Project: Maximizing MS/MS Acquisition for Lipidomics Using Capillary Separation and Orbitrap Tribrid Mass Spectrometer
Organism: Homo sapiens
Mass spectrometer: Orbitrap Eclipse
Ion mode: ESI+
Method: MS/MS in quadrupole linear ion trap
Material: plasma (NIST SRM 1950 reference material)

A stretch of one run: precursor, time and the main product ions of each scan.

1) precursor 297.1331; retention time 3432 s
54.914,26;
56.939,24;
68.984,10;
71.092,6;
73.016,24;
74.964,7;
81.040,17;
83.059,10;
91.076,21;
97.074,9;
111.083,9;
139.123,7;
225.066,30;
226.124,18;
227.066,100;
229.102,13;
281.006,10;
283.045,14

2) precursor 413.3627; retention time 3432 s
57.003,45;
71.008,100;
82.970,34;
101.018,55;
111.011,47;
115.109,22;
142.075,23;
183.858,19;
188.949,28;
212.980,33;
251.169,23;
301.108,95;
312.728,37;
334.919,35;
342.351,26;
349.198,19;
360.190,20;
385.081,39

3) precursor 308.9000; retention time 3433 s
58.930,100;
91.124,3;
95.057,3;
115.029,3;
123.126,10;
135.089,3;
143.067,3;
151.120,3;
155.046,3;
179.067,3;
205.091,4;
218.951,3;
221.053,3;
245.070,2;
247.135,2;
263.165,3;
268.938,4;
291.031,5

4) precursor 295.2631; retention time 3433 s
56.900,3;
72.925,23;
91.067,22;
225.052,100;
226.959,15

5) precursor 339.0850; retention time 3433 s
56.965,50;
68.975,35;
71.088,69;
83.063,30;
85.101,32;
97.009,23;
110.991,30;
134.979,27;
137.175,23;
170.063,32;
186.954,21;
214.062,25;
215.908,32;
225.963,100;
269.158,30;
283.041,42;
310.985,33;
321.082,21

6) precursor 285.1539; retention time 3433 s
56.966,17;
71.039,10;
87.989,20;
88.962,11;
99.052,36;
112.037,11;
116.887,15;
142.038,31;
143.037,22;
144.094,24;
160.012,100;
169.977,19;
171.893,16;
215.985,58;
234.013,12;
267.180,10;
268.826,9;
269.192,18

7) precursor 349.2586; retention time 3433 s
56.917,46;
80.991,10;
83.085,11;
98.992,21;
100.099,7;
114.125,4;
117.082,5;
119.099,7;
127.039,4;
147.063,100;
148.968,26;
178.966,4;
213.131,7;
226.914,5;
228.930,15;
233.280,4;
286.926,4;
331.131,6

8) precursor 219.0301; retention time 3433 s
76.952,5;
95.065,100;
101.085,2;
104.998,13;
109.034,2;
121.134,3;
141.012,26;
145.062,3;
158.961,4;
161.084,4;
162.913,3;
201.096,4;
203.153,4

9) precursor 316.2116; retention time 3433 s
55.045,87;
56.949,100;
81.064,42;
90.963,51;
97.015,34;
99.056,36;
101.031,42;
102.072,38;
122.085,76;
139.008,72;
140.042,93;
149.954,30;
203.108,79;
203.957,54;
216.081,61;
225.007,34;
227.099,69;
260.085,44

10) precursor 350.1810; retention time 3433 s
56.928,44;
70.023,51;
82.919,40;
98.993,100;
112.956,35;
117.072,24;
142.998,43;
146.967,90;
147.949,51;
149.808,31;
170.944,43;
196.994,29;
229.045,28;
251.921,23;
306.177,37;
315.308,39;
332.109,23;
333.053,24

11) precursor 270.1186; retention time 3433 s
54.948,26;
55.901,10;
56.933,18;
68.972,6;
71.075,12;
97.107,6;
99.057,100;
99.991,47;
153.807,5;
157.962,7;
179.892,7;
197.986,7;
209.230,10;
210.073,5;
216.242,4;
228.194,12;
232.944,6;
242.252,5

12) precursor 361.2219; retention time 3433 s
86.066,18;
97.099,17;
98.984,24;
100.106,17;
100.996,18;
115.089,20;
128.984,100;
142.018,15;
160.938,15;
164.181,19;
185.042,44;
219.272,24;
229.068,18;
264.999,19;
314.133,25;
314.903,19;
325.135,14;
343.209,40

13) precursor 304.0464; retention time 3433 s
69.088,42;
73.003,7;
80.982,5;
99.116,19;
111.070,100;
112.989,21;
117.063,4;
142.956,5;
160.016,22;
170.087,4;
174.921,4;
199.223,5;
215.031,11;
215.961,12;
216.953,6;
243.959,8;
257.882,14;
275.997,5

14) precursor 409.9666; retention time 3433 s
212.904,15;
219.111,19;
220.996,12;
231.107,18;
245.095,51;
246.165,16;
261.800,16;
262.854,11;
270.082,11;
279.340,10;
287.856,10;
288.728,14;
327.111,100;
338.995,15;
351.160,21;
356.945,18;
369.241,42;
393.122,16

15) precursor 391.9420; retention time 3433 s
91.112,21;
98.876,60;
120.068,22;
137.079,30;
148.980,48;
150.045,76;
151.106,39;
159.920,31;
207.085,21;
219.111,29;
243.855,40;
244.759,39;
245.134,91;
269.973,100;
302.746,25;
334.869,25;
346.981,43;
350.951,36

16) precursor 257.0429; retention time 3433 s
54.955,20;
56.987,100;
71.035,35;
81.005,31;
95.024,37;
99.047,13;
105.020,16;
123.015,18;
126.946,14;
137.104,14;
140.985,27;
142.017,31;
158.990,14;
169.048,13;
187.101,16;
201.102,14;
211.015,22;
239.128,16

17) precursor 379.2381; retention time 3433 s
71.036,24;
106.965,13;
125.053,15;
137.146,25;
169.052,11;
184.982,14;
231.763,17;
232.147,22;
249.897,36;
250.279,40;
265.173,12;
274.207,12;
281.125,14;
319.268,12;
332.825,19;
337.002,14;
361.231,17;
379.236,100

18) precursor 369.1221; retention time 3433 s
56.937,13;
70.972,17;
72.990,64;
74.075,17;
91.053,53;
92.046,20;
100.986,25;
102.072,15;
111.011,53;
112.019,16;
128.983,53;
130.036,27;
147.086,23;
269.884,13;
284.979,32;
285.998,100;
300.166,13;
356.036,41

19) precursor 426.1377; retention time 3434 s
86.906,11;
99.987,9;
101.033,30;
218.950,17;
225.022,9;
228.991,100;
246.896,9;
265.835,11;
270.979,47;
285.135,12;
309.316,12;
327.063,15;
337.004,13;
348.813,11;
349.243,15;
354.807,10;
359.397,12;
398.118,16

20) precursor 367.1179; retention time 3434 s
56.974,15;
58.932,24;
71.087,6;
85.038,25;
103.004,7;
111.140,10;
114.847,8;
116.878,6;
157.137,12;
175.075,6;
196.867,22;
225.981,60;
243.979,100;
261.969,6;
266.982,5;
307.033,17;
314.064,5;
322.203,12

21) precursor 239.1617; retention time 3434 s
44.964,41;
56.979,19;
58.971,14;
66.997,7;
69.013,11;
71.086,9;
72.965,41;
81.039,12;
89.089,33;
91.078,66;
105.030,26;
109.063,8;
123.064,16;
132.913,11;
148.920,10;
165.041,10;
211.269,9;
221.066,100

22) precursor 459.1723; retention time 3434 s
72.963,32;
91.011,44;
148.972,97;
149.931,48;
166.994,88;
168.052,34;
221.115,40;
222.140,56;
225.030,81;
226.017,71;
227.110,16;
238.959,50;
239.998,73;
295.100,18;
296.008,18;
296.328,17;
298.920,50;
300.126,100

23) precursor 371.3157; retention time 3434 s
56.940,12;
71.004,10;
73.000,78;
74.027,12;
74.949,14;
92.958,10;
101.038,23;
110.925,28;
129.021,28;
150.912,11;
169.147,15;
271.002,16;
285.025,39;
286.000,11;
286.918,100;
301.263,13;
355.113,44;
357.114,50

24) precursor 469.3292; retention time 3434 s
99.977,59;
114.001,65;
142.113,75;
155.061,60;
198.113,37;
202.000,35;
212.186,49;
227.006,100;
259.201,58;
314.752,43;
359.412,48;
390.202,46;
391.353,39;
398.345,35;
408.195,37;
425.163,80;
433.013,48;
451.325,49

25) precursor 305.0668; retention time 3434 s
56.952,33;
69.039,61;
111.014,47;
112.022,54;
135.044,31;
144.902,63;
147.146,26;
160.975,29;
162.918,71;
164.135,100;
178.967,29;
217.022,39;
218.946,93;
243.187,26;
244.986,78;
259.210,26;
269.317,30;
287.172,53

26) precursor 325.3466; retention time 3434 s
56.941,100;
58.966,29;
69.052,46;
71.006,66;
83.096,30;
85.059,59;
86.106,19;
94.978,23;
97.048,55;
99.070,16;
108.987,17;
111.048,37;
121.112,15;
122.987,33;
135.028,19;
237.134,22;
306.882,14;
307.361,46

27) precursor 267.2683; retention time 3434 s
57.003,55;
68.968,40;
71.028,25;
81.014,26;
83.078,32;
84.981,83;
95.116,29;
97.012,35;
98.990,100;
107.098,44;
109.029,53;
119.001,22;
169.074,45;
211.091,23;
225.076,23;
231.073,29;
244.019,31;
249.111,45

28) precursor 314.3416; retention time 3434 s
54.941,48;
56.974,7;
81.029,26;
83.117,2;
91.023,100;
92.027,63;
97.073,4;
111.130,3;
149.047,44;
150.055,30;
152.989,3;
225.181,52;
226.001,5

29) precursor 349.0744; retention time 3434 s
56.970,18;
84.886,4;
89.024,4;
98.948,5;
118.987,8;
120.056,5;
126.154,7;
135.092,3;
147.066,100;
149.056,18;
211.198,4;
224.878,4;
228.808,4;
229.127,4;
255.171,5;
271.136,4;
289.168,6;
331.098,7

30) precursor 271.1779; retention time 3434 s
54.982,17;
69.096,15;
81.056,25;
83.057,24;
94.987,26;
123.118,15;
130.065,31;
135.020,20;
142.091,100;
145.074,15;
146.910,23;
175.031,18;
187.105,18;
197.157,13;
211.101,15;
215.080,13;
229.154,43;
253.158,19

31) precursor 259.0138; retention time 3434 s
54.943,51;
56.924,67;
80.952,44;
94.951,39;
98.972,43;
100.998,76;
111.093,100;
123.120,48;
128.994,92;
135.127,36;
147.051,52;
158.990,46;
161.035,43;
172.872,40;
175.113,84;
199.053,59;
216.871,49;
241.074,57

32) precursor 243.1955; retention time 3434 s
57.008,66;
85.044,22;
102.095,32;
105.005,23;
113.051,100;
116.957,86;
119.042,40;
134.993,22;
142.064,30;
144.982,30;
154.936,44;
155.859,27;
159.045,50;
171.007,28;
177.821,36;
182.849,28;
199.154,33;
215.118,22

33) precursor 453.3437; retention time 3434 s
86.010,9;
120.108,11;
141.937,16;
155.116,11;
208.981,11;
283.141,13;
288.280,9;
326.306,14;
327.329,10;
336.214,18;
336.667,9;
368.913,17;
373.259,14;
406.945,18;
411.037,12;
413.204,20;
435.423,100;
444.738,21

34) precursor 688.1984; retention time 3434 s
85.984,35;
93.041,35;
224.965,63;
240.072,46;
314.343,42;
356.708,67;
359.030,100;
360.664,57;
361.121,45;
362.174,43;
363.051,47;
373.092,33;
387.394,36;
430.922,34;
433.371,83;
456.807,50;
506.049,45;
660.108,44

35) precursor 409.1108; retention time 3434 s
71.016,19;
125.927,17;
142.180,24;
197.986,21;
200.062,14;
228.896,100;
229.736,40;
230.148,30;
245.128,20;
270.977,42;
271.987,48;
287.090,15;
305.175,14;
307.153,16;
350.382,19;
366.335,21;
391.969,21;
393.014,30

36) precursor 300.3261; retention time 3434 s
54.916,20;
57.049,100;
58.038,21;
68.944,27;
71.007,19;
84.982,31;
111.128,27;
143.136,19;
179.018,18;
198.025,17;
201.997,21;
223.156,18;
240.078,23;
257.218,17;
257.827,24;
258.804,23;
282.093,38;
283.944,31

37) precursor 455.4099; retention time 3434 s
60.068,33;
64.982,23;
111.077,22;
121.038,22;
125.077,37;
149.066,26;
167.034,31;
215.801,21;
230.759,56;
231.228,100;
252.843,25;
258.799,24;
301.200,20;
315.010,19;
336.199,34;
341.142,22;
425.961,20;
437.282,30

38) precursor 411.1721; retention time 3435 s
121.014,12;
125.001,12;
129.008,10;
187.063,12;
229.895,10;
231.028,35;
271.860,9;
272.920,18;
273.232,21;
327.053,100;
344.817,9;
346.910,12;
351.104,10;
364.886,12;
368.142,11;
369.047,21;
393.308,19;
394.109,12

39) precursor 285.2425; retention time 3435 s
54.898,12;
56.959,22;
99.011,26;
116.961,24;
123.076,9;
131.952,8;
141.969,21;
143.133,21;
144.048,22;
158.931,8;
159.955,100;
170.007,27;
171.995,10;
187.937,9;
216.029,48;
234.027,9;
268.971,38;
271.006,10

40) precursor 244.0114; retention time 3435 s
54.936,42;
57.906,8;
73.029,16;
83.052,56;
84.885,27;
102.983,10;
112.002,35;
116.939,6;
129.932,18;
131.906,16;
157.948,20;
159.948,100;
161.955,7;
169.918,8;
177.910,9;
188.030,9;
216.020,40;
226.026,10

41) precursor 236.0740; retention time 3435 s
55.979,10;
57.021,74;
57.933,26;
59.034,10;
76.982,14;
94.959,44;
101.123,8;
102.108,12;
104.075,33;
105.064,20;
119.974,8;
133.048,11;
140.924,62;
158.870,14;
161.163,8;
178.962,31;
180.128,78;
219.019,100

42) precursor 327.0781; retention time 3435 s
57.978,4;
73.084,8;
98.975,26;
141.084,4;
151.971,3;
163.933,5;
183.998,4;
221.133,65;
223.001,4;
223.819,5;
225.050,29;
230.249,3;
233.231,3;
234.238,3;
239.097,100;
268.225,3;
271.842,3;
310.160,6

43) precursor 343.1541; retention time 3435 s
56.951,41;
73.050,73;
82.931,12;
90.987,67;
91.943,16;
92.973,21;
98.973,15;
101.084,29;
105.012,61;
115.152,14;
123.097,21;
142.933,11;
163.035,100;
255.035,20;
285.062,10;
296.978,14;
325.179,17;
326.911,39

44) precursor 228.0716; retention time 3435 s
55.001,100;
55.954,32;
57.060,16;
59.976,17;
69.101,6;
71.024,6;
73.068,21;
74.052,12;
81.019,8;
85.091,9;
87.995,19;
95.091,7;
119.080,8;
172.053,8;
186.128,6;
199.959,35;
210.153,10;
218.072,12

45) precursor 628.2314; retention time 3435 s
91.075,39;
222.095,22;
223.037,63;
224.745,24;
225.050,100;
226.982,61;
229.096,29;
239.135,35;
240.072,53;
241.057,87;
297.066,100;
299.093,79;
301.156,43;
355.224,28;
360.909,24;
371.119,26;
373.197,23;
619.324,24

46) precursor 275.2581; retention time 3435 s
56.977,50;
69.038,29;
70.934,39;
82.986,44;
84.003,33;
84.944,49;
95.009,37;
101.106,31;
105.037,68;
109.149,39;
135.086,48;
148.823,30;
161.104,29;
171.032,29;
175.131,36;
215.207,40;
219.184,45;
257.087,100

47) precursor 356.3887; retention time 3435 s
56.900,26;
68.971,11;
73.039,93;
73.976,33;
85.048,28;
91.044,81;
97.010,13;
114.000,10;
174.888,10;
223.911,16;
226.995,11;
240.138,9;
249.132,17;
253.164,11;
269.780,25;
284.794,10;
285.139,28;
286.011,100

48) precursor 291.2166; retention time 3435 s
56.965,100;
59.037,39;
84.993,20;
88.966,15;
99.052,29;
100.986,21;
109.069,29;
120.894,25;
123.047,18;
135.125,27;
137.173,16;
139.156,15;
189.017,24;
200.786,14;
217.162,17;
218.966,21;
245.024,15;
273.088,29

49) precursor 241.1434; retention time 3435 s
54.953,61;
56.977,100;
69.015,61;
80.972,30;
83.055,59;
85.110,37;
90.914,28;
105.063,36;
107.142,24;
109.007,50;
114.000,24;
159.098,36;
181.055,29;
185.169,30;
196.892,34;
197.217,23;
218.030,25;
223.101,52

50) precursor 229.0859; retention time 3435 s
54.938,7;
56.971,2;
68.946,18;
83.073,5;
88.048,5;
95.094,4;
97.031,4;
100.058,100;
105.016,3;
108.038,5;
109.117,3;
111.104,3;
114.088,11;
115.060,9;
123.125,2;
150.970,3;
200.927,3;
229.084,63

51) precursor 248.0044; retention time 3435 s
84.968,16;
95.002,15;
98.954,12;
112.067,11;
135.975,23;
137.986,11;
145.882,19;
147.965,11;
150.121,13;
161.845,18;
163.945,100;
165.932,18;
174.199,12;
176.142,21;
205.778,16;
220.026,43;
225.048,22;
230.252,16

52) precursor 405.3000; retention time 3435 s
56.975,49;
71.001,89;
99.021,49;
148.990,100;
150.062,24;
173.099,22;
189.065,24;
222.026,36;
222.902,58;
225.929,23;
226.971,22;
227.942,40;
230.008,23;
239.945,40;
240.993,35;
241.956,24;
297.122,71;
298.035,42

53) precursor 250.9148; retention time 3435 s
56.991,8;
58.954,100;
85.035,5;
85.995,6;
95.052,12;
98.954,25;
117.045,6;
120.060,10;
148.930,29;
153.035,12;
163.045,5;
175.206,4;
177.073,4;
191.167,4;
196.919,4;
222.883,4;
228.065,4;
233.151,15

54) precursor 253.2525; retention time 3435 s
57.027,78;
58.921,27;
69.029,22;
81.072,30;
83.047,21;
85.002,19;
95.065,33;
96.967,38;
99.074,86;
109.041,24;
121.008,20;
123.072,24;
137.149,21;
141.094,100;
147.117,21;
197.048,97;
209.213,20;
225.172,22

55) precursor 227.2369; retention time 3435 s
52.948,2;
54.898,100;
56.961,2;
69.019,3;
73.040,23;
83.038,59;
120.970,7;
135.039,2

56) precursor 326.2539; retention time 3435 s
57.004,33;
58.919,100;
70.991,35;
85.030,16;
88.047,27;
88.973,25;
117.057,17;
120.917,25;
127.876,7;
141.067,8;
161.901,8;
164.890,11;
182.808,11;
183.150,23;
241.795,8;
265.729,7;
266.083,7;
269.750,7

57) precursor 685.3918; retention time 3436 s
90.953,23;
148.816,13;
222.063,12;
225.110,13;
238.774,12;
239.157,19;
240.025,14;
284.121,13;
298.980,12;
355.057,31;
356.003,52;
359.034,100;
360.111,76;
401.756,14;
428.939,25;
429.303,15;
430.065,82;
660.107,13

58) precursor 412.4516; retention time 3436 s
57.067,100;
58.936,61;
71.005,20;
99.036,19;
100.025,77;
182.009,26;
202.051,23;
210.048,42;
228.177,22;
268.331,28;
285.731,23;
302.369,31;
312.926,30;
316.077,20;
325.246,24;
326.339,22;
328.047,75;
336.888,19

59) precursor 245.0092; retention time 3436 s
54.990,12;
69.088,28;
83.036,9;
104.941,8;
112.061,11;
113.940,16;
115.089,54;
117.953,8;
131.890,16;
133.991,23;
144.946,9;
159.881,19;
161.126,11;
161.972,100;
162.926,15;
164.027,15;
172.055,8;
217.977,40

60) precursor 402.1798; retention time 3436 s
72.883,8;
98.976,100;
100.077,27;
149.010,20;
167.053,9;
171.143,24;
185.092,9;
221.123,21;
222.113,24;
225.028,53;
226.052,50;
239.106,22;
239.999,26;
295.133,12;
296.172,41;
300.042,19;
313.238,9;
313.975,20
